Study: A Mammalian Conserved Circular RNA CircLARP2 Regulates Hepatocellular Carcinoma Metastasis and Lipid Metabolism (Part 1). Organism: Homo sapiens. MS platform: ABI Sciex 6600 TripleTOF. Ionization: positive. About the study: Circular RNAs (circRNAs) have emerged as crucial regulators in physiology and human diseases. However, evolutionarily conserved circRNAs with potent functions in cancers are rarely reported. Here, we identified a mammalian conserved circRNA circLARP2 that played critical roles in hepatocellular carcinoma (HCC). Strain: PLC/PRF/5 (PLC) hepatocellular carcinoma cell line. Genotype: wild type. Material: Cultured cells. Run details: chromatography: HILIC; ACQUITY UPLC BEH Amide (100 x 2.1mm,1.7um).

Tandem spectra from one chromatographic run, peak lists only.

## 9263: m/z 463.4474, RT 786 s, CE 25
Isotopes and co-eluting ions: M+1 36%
strong (>30%): 463.4468
weak (<5%): 407.3881

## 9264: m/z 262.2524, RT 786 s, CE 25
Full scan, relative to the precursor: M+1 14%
strong (>30%): 262.2523
weak (<5%): 82.0657

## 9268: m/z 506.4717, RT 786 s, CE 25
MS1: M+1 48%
strong (>30%): 506.4705

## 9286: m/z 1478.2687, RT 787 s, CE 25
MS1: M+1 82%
strong (>30%): 832.6611

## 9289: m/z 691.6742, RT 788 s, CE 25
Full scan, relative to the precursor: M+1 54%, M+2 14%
strong (>30%): 262.2523
medium (5-30%): 184.0730 204.0860 250.2524 263.2560 264.2680 280.2630 610.5907 628.6013 629.6033
weak (<5%): 126.0550 611.5934

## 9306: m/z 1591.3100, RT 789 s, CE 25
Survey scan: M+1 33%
strong (>30%): 806.6459 807.6494
weak (<5%): 184.0729

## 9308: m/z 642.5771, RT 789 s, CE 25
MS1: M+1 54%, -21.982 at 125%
strong (>30%): 642.5775

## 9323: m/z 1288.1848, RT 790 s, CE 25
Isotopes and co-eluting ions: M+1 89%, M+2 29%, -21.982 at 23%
strong (>30%): 642.5780 668.5938

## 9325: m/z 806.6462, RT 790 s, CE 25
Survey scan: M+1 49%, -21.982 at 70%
strong (>30%): 806.6456

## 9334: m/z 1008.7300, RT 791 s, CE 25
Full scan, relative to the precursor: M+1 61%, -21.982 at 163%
strong (>30%): 1008.7291
weak (<5%): 846.6788

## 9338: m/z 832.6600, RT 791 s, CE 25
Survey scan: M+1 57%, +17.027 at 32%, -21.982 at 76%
strong (>30%): 832.6613
weak (<5%): 184.0730 185.0765

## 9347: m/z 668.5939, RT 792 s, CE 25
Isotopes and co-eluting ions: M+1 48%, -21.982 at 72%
strong (>30%): 668.5931
weak (<5%): 650.6500
